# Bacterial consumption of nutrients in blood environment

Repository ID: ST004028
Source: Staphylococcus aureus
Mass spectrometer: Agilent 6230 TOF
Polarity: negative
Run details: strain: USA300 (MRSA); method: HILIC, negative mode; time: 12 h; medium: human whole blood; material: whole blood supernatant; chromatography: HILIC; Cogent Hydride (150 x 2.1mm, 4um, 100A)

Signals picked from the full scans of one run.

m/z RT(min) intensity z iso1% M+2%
704.805 8.37 3.3e4 1 25 -
856.754 8.39 2.3e4 1 33 -
846.729 8.39 5.9e3 - - -
898.739 8.41 8.3e3 1 63 -
670.804 8.41 7.7e3 - - -
1144.676 8.41 7.7e3 - - -
1068.693 8.41 6.5e3 - - -
940.687 8.44 1.5e4 - - -
1018.670 8.47 1.8e4 - - -
874.753 8.47 8.3e3 - - -
942.724 8.47 7.7e3 - - -
738.789 8.52 8.3e3 - - -
1017.659 8.54 3.2e4 - - -
939.635 8.54 1.9e4 - - -
1019.677 8.54 7.9e3 - - -
924.741 8.56 1.6e4 - - -
941.663 8.56 8.6e3 - - -
486.869 8.61 8.4e3 - - -
654.819 8.61 6.9e3 - - -
696.809 8.64 8.7e3 - - -
916.741 8.64 6.9e3 1 63 -
926.747 8.66 6.0e3 - - -
774.795 8.69 8.5e3 - - -
554.858 8.69 8.0e3 - - -
858.765 8.69 7.2e3 - - -
212.957 8.71 6.4e3 - - -
1102.696 8.71 6.0e3 - - -
1018.702 8.74 7.2e3 - - -
882.763 8.76 8.2e3 - - -
1037.999 8.76 7.9e3 - - -
773.797 8.77 8.0e3 - - -
764.791 8.77 8.0e3 1 55 -
628.820 8.77 6.0e3 - - -
814.776 8.84 9.9e3 - - -
1196.677 8.84 6.2e3 - - -
145.971 8.89 7.2e3 - - -
1136.679 8.89 5.8e3 - - -
1044.735 8.94 7.8e3 - - -
212.958 8.94 7.5e3 - - -
950.747 8.94 7.0e3 - - -
469.903 8.94 6.2e3 - - -
942.744 8.94 6.1e3 - - -
808.829 8.96 9.9e3 - - -
792.853 8.96 7.7e3 - - -
1018.730 8.96 6.6e3 - - -
521.913 8.97 7.2e3 - - -
740.843 8.99 1.6e4 - - -
1038.023 8.99 7.1e3 - - -
266.933 9.01 7.9e3 - - -
621.849 9.01 7.7e3 - - -
537.887 9.01 6.4e3 - - -
553.864 9.01 6.1e3 - - -
638.831 9.02 7.2e3 - - -
758.817 9.04 6.5e3 - - -
401.915 9.04 6.0e3 - - -
452.921 9.06 2.7e4 - - -
832.775 9.06 7.0e3 - - -
680.823 9.06 6.6e3 - - -
757.820 9.06 6.5e3 - - -
748.809 9.06 6.5e3 - - -
892.790 9.07 1.0e4 1 33 -
662.828 9.11 1.3e4 - - -
730.815 9.11 1.2e4 - - -
714.840 9.11 9.0e3 - - -
646.853 9.11 8.7e3 - - -
622.845 9.11 8.1e3 - - -
374.908 9.11 6.5e3 - - -
588.896 9.12 1.5e4 - - -
746.789 9.12 1.1e4 - - -
866.786 9.12 8.3e3 1 48 -
960.773 9.12 7.8e3 - - -
605.875 9.16 6.4e3 - - -
442.895 9.16 6.2e3 - - -
216.933 9.17 3.2e4 1 11 -
470.897 9.17 6.1e3 - - -
678.803 9.21 1.1e4 1 41 -
238.930 9.21 8.6e3 - - -
251.096 9.21 6.0e3 - - -
526.855 9.22 8.4e3 - - -
578.869 9.24 6.5e3 - - -
218.934 9.26 2.4e4 - - -
940.705 9.26 7.1e3 - - -
198.945 9.27 7.8e3 - - -
176.842 9.29 6.9e3 - - -
680.813 9.31 6.0e3 - - -
306.919 9.34 7.9e3 - - -
706.806 9.34 7.1e3 - - -
594.842 9.36 1.0e4 - - -
722.799 9.36 6.1e3 - - -
1022.704 9.37 7.7e3 - - -
298.151 9.44 1.5e4 - - -
265.941 9.46 6.7e3 - - -
626.792 9.47 7.8e3 - - -
144.922 9.49 9.0e3 - - -
402.909 9.49 7.1e3 - - -
253.093 9.51 1.5e4 - - -
331.001 9.51 1.1e4 - - -
207.087 9.51 9.6e3 - - -
768.851 9.51 8.5e3 - - -
784.827 9.51 8.4e3 - - -
338.079 9.51 7.1e3 - - -
616.908 9.52 9.0e3 - - -
480.132 9.52 8.4e3 - - -
684.891 9.52 7.9e3 - - -
177.062 9.52 7.2e3 - - -
464.963 9.52 6.6e3 - - -
220.949 9.52 6.2e3 - - -
650.859 9.52 5.8e3 - - -
366.138 9.54 2.3e4 1 23 -
260.997 9.54 2.1e4 - - -
344.960 9.54 1.3e4 1 30 -
234.101 9.54 1.2e4 - - -
632.882 9.54 1.0e4 - - -
548.921 9.54 9.5e3 - - -
800.802 9.54 7.2e3 - - -
936.766 9.54 6.8e3 - - -
248.040 9.54 6.7e3 - - -
580.869 9.54 6.3e3 - - -
693.436 9.54 5.9e3 - - -
920.790 9.54 5.8e3 - - -
328.985 9.56 1.5e4 - - -
412.947 9.56 1.2e4 - - -
396.973 9.56 1.2e4 - - -
276.973 9.56 1.1e4 - - -
480.934 9.56 1.1e4 - - -
351.092 9.56 1.1e4 - - -
700.866 9.56 1.1e4 - - -
564.896 9.56 9.5e3 - - -
218.951 9.56 9.2e3 - - -
496.907 9.56 9.0e3 - - -
716.841 9.56 8.1e3 - - -
648.853 9.56 7.4e3 - - -
251.099 9.56 6.3e3 - - -
836.828 9.56 6.2e3 - - -
868.788 9.56 5.9e3 - - -
280.111 9.57 2.3e4 - - -
852.817 9.57 7.4e3 - - -
428.920 9.57 6.7e3 - - -
732.815 9.57 6.0e3 - - -
334.923 9.59 7.0e3 - - -
198.010 9.61 1.3e4 - - -
266.933 9.61 1.0e4 - - -
790.770 9.61 7.3e3 - - -
332.991 9.62 1.3e4 - - -
111.866 9.64 8.9e3 - - -
220.953 9.64 7.1e3 - - -
933.590 9.64 6.5e3 - - -
778.756 9.64 6.0e3 - - -
223.079 9.66 1.3e4 - - -
738.765 9.67 5.9e3 - - -
890.711 9.67 5.9e3 - - -
672.851 9.69 6.2e3 - - -
1017.660 9.71 1.2e4 - - -
722.782 9.71 7.0e3 - - -
1008.695 9.71 6.3e3 - - -
1021.635 9.72 1.0e4 - - -
710.762 9.72 7.0e3 - - -
874.725 9.72 5.9e3 - - -
250.129 9.74 6.1e3 - - -
653.800 9.74 5.8e3 - - -
269.087 9.76 1.7e4 - - -
949.671 9.76 1.5e4 1 70 31
710.753 9.76 9.1e3 - - -
956.687 9.76 7.2e3 - - -
574.782 9.76 5.9e3 - - -
939.639 9.77 1.2e4 - - -
1018.664 9.77 8.2e3 1 59 -
940.672 9.79 8.9e3 - - -
933.608 9.79 6.4e3 - - -
958.692 9.79 5.9e3 - - -
738.760 9.81 6.8e3 - - -
265.942 9.81 6.7e3 - - -
941.658 9.81 6.5e3 - - -
177.064 9.82 7.1e3 - - -
558.804 9.84 1.0e4 - - -
626.791 9.84 1.0e4 - - -
196.024 9.84 6.2e3 - - -
1021.617 9.86 1.1e4 - - -
418.882 9.86 7.0e3 - - -
1038.007 9.87 7.8e3 - - -
176.843 9.87 6.1e3 - - -
516.818 9.89 1.6e4 - - -
220.945 9.89 9.2e3 - - -
130.959 9.91 1.7e4 - - -
654.792 9.91 8.0e3 - - -
350.895 9.91 7.4e3 - - -
796.718 9.91 6.3e3 - - -
326.185 9.91 6.2e3 - - -
972.666 9.91 5.9e3 - - -
906.682 9.91 5.8e3 - - -
216.019 9.92 5.9e3 - - -
794.715 9.94 8.7e3 - - -
105.960 9.94 8.2e3 - - -
260.909 9.94 6.7e3 - - -
738.753 9.96 7.8e3 - - -
226.061 9.97 5.9e3 - - -
736.754 9.99 1.4e4 - - -
211.085 9.99 8.1e3 - - -
670.770 9.99 7.0e3 - - -
888.700 10.01 9.2e3 - - -
768.711 10.01 6.3e3 - - -
806.740 10.02 7.1e3 - - -
836.695 10.02 7.0e3 - - -
331.084 10.02 6.4e3 - - -
561.393 10.02 6.1e3 - - -
742.712 10.02 6.1e3 - - -
754.735 10.02 6.1e3 - - -
432.856 10.04 2.6e4 - - -
220.948 10.04 9.9e3 - - -
502.844 10.04 7.9e3 - - -
668.767 10.06 1.4e4 - - -
684.746 10.06 8.5e3 - - -
212.919 10.07 2.5e4 - - -
198.947 10.07 1.4e4 - - -
461.334 10.07 1.4e4 - - -
600.781 10.07 1.2e4 - - -
434.856 10.07 8.5e3 - - -
920.665 10.07 7.1e3 - - -
177.065 10.07 6.6e3 - - -
208.971 10.07 5.9e3 - - -
253.032 10.09 8.2e3 - - -
560.803 10.09 6.5e3 - - -
822.719 10.09 6.0e3 - - -
616.759 10.09 5.8e3 - - -
213.939 10.11 1.5e4 - - -
296.882 10.12 1.2e4 - - -
518.819 10.12 7.4e3 - - -
904.680 10.12 6.8e3 1 55 -
364.869 10.14 2.1e4 - - -
448.831 10.14 1.2e4 - - -
820.717 10.14 1.1e4 - - -
574.779 10.14 8.8e3 - - -
380.844 10.14 6.2e3 - - -
251.097 10.16 8.0e3 - - -
742.709 10.16 6.1e3 - - -
629.380 10.16 5.8e3 - - -
364.086 10.17 2.6e4 - - -
584.805 10.17 2.0e4 - - -
138.018 10.17 1.8e4 - - -
301.066 10.17 1.4e4 - - -
752.730 10.17 1.0e4 - - -
532.795 10.17 7.9e3 - - -
366.869 10.17 6.3e3 - - -
275.164 10.17 6.0e3 - - -
880.680 10.17 5.9e3 - - -
151.050 10.19 2.3e4 - - -
296.099 10.19 1.9e4 - - -
581.525 10.19 9.8e3 - - -
576.778 10.19 7.1e3 - - -
250.112 10.21 1.1e4 - - -
66.000 10.21 6.8e3 - - -
810.692 10.21 6.7e3 - - -
515.388 10.22 7.2e3 - - -
226.055 10.22 6.5e3 - - -
211.085 10.24 1.1e4 - - -
878.681 10.24 6.2e3 - - -
112.039 10.26 2.7e4 - - -
301.000 10.26 2.5e4 - - -
302.999 10.26 1.2e4 - - -
728.734 10.26 6.3e3 - - -
579.379 10.27 9.7e3 1 48 -
282.909 10.27 6.1e3 - - -
403.263 10.29 2.7e4 1 35 -
507.338 10.29 1.3e4 - - -
642.766 10.29 1.0e4 - - -
586.806 10.29 9.0e3 - - -
226.052 10.29 8.3e3 - - -
262.909 10.29 8.2e3 - - -
658.744 10.29 7.5e3 - - -
602.783 10.29 6.6e3 - - -
339.227 10.31 2.3e4 - - -
194.101 10.31 1.8e4 - - -
99.973 10.31 6.4e3 - - -
449.269 10.31 5.8e3 - - -
686.753 10.31 5.8e3 - - -
422.830 10.34 8.5e3 - - -
251.101 10.34 7.8e3 - - -
326.187 10.34 7.4e3 - - -
506.792 10.34 6.6e3 - - -
940.667 10.36 5.8e3 - - -
813.469 10.37 2.7e4 1 60 -
1021.620 10.37 1.1e4 - - -
127.986 10.37 6.7e3 - - -
712.757 10.39 8.1e3 - - -
250.965 10.39 5.9e3 - - -
237.087 10.41 2.6e4 - - -
649.512 10.41 2.1e4 1 48 -
186.917 10.41 1.3e4 - - -
177.064 10.41 8.5e3 - - -
120.927 10.41 8.3e3 - - -
864.699 10.41 6.1e3 - - -
279.076 10.42 1.8e4 - - -
792.855 10.42 6.0e3 - - -
340.231 10.44 7.4e3 - - -
242.021 10.44 7.3e3 - - -
815.476 10.44 6.7e3 - - -
338.867 10.46 1.0e4 - - -
263.094 10.46 6.1e3 - - -
196.025 10.46 5.9e3 - - -
145.969 10.47 2.1e4 - - -
274.947 10.47 6.0e3 - - -
490.817 10.49 9.0e3 - - -
644.767 10.49 6.8e3 - - -
310.114 10.51 1.7e4 - - -
118.930 10.51 1.7e4 - - -
240.087 10.51 1.6e4 - - -
220.944 10.51 1.3e4 - - -
495.302 10.51 1.2e4 - - -
726.729 10.51 8.6e3 - - -
144.922 10.51 7.7e3 - - -
155.007 10.51 7.7e3 - - -
214.008 10.51 7.0e3 - - -
449.268 10.51 6.0e3 - - -
264.108 10.52 1.0e4 - - -
270.879 10.52 7.9e3 - - -
497.304 10.52 6.8e3 - - -
354.841 10.52 6.7e3 - - -
250.962 10.52 6.0e3 - - -
226.056 10.54 7.8e3 - - -
248.039 10.54 7.4e3 - - -
563.151 10.54 6.6e3 - - -
251.098 10.56 7.7e3 - - -
492.815 10.56 6.6e3 - - -
862.703 10.56 6.5e3 - - -
90.130 10.57 1.2e4 - - -
172.948 10.57 8.1e3 - - -
301.996 10.57 6.5e3 - - -
408.853 10.57 6.2e3 - - -
213.940 10.59 2.4e4 - - -
722.779 10.62 6.9e3 - - -
778.740 10.64 8.2e3 - - -
312.170 10.64 7.7e3 - - -
1022.629 10.64 7.6e3 - - -
628.791 10.64 6.5e3 - - -
1038.001 10.66 6.0e3 - - -
306.917 10.66 6.0e3 - - -
256.903 10.67 5.8e3 - - -
406.855 10.72 9.8e3 - - -
172.952 10.72 9.2e3 - - -
266.934 10.74 1.4e4 - - -
298.151 10.74 1.0e4 - - -
216.020 10.74 7.2e3 - - -
302.098 10.76 1.4e4 - - -
152.986 10.76 7.3e3 - - -
239.016 10.77 2.1e4 - - -
296.978 10.77 8.1e3 - - -
344.967 10.77 6.0e3 - - -
155.052 10.77 5.9e3 - - -
480.133 10.79 7.5e3 - - -
580.312 10.81 1.2e4 1 34 -
260.997 10.81 8.5e3 - - -
90.131 10.82 1.3e4 - - -
226.049 10.82 8.9e3 - - -
286.952 10.82 6.5e3 - - -
211.969 10.82 6.2e3 - - -
223.049 10.84 1.4e4 - - -
366.138 10.84 1.3e4 - - -
694.778 10.86 9.6e3 - - -
253.093 10.86 9.1e3 - - -
351.089 10.86 6.2e3 - - -
188.966 10.86 6.1e3 - - -
792.847 10.86 6.1e3 - - -
321.082 10.87 3.1e4 1 18 -
300.060 10.87 6.3e3 - - -
324.894 10.87 6.0e3 - - -
1037.996 10.89 7.5e3 - - -
474.842 10.91 1.0e4 - - -
696.780 10.91 6.8e3 - - -
223.043 10.92 1.2e4 - - -
654.797 10.92 6.1e3 - - -
1021.613 10.94 1.1e4 - - -
762.765 10.94 9.1e3 - - -
182.026 10.96 9.0e3 - - -
312.170 10.96 6.4e3 - - -
379.154 10.96 6.0e3 - - -
206.959 10.97 6.5e3 - - -
269.086 10.99 1.7e4 - - -
90.130 10.99 1.3e4 - - -
188.915 10.99 6.0e3 - - -
1038.017 11.01 8.4e3 - - -
840.772 11.01 6.9e3 - - -
322.893 11.02 1.4e4 - - -
846.725 11.02 6.4e3 - - -
612.815 11.02 6.3e3 - - -
764.765 11.02 6.0e3 - - -
678.802 11.04 9.8e3 - - -
638.816 11.04 6.3e3 - - -
254.904 11.06 1.2e4 - - -
746.790 11.06 8.2e3 - - -
296.098 11.07 1.9e4 - - -
688.829 11.07 1.3e4 - - -
266.935 11.07 1.2e4 - - -
856.751 11.07 6.7e3 - - -
164.954 11.07 6.1e3 - - -
188.915 11.07 5.9e3 - - -
610.816 11.09 1.1e4 - - -
1038.002 11.09 6.8e3 - - -
240.932 11.09 6.8e3 - - -
296.975 11.09 6.5e3 - - -
397.080 11.11 1.3e4 - - -
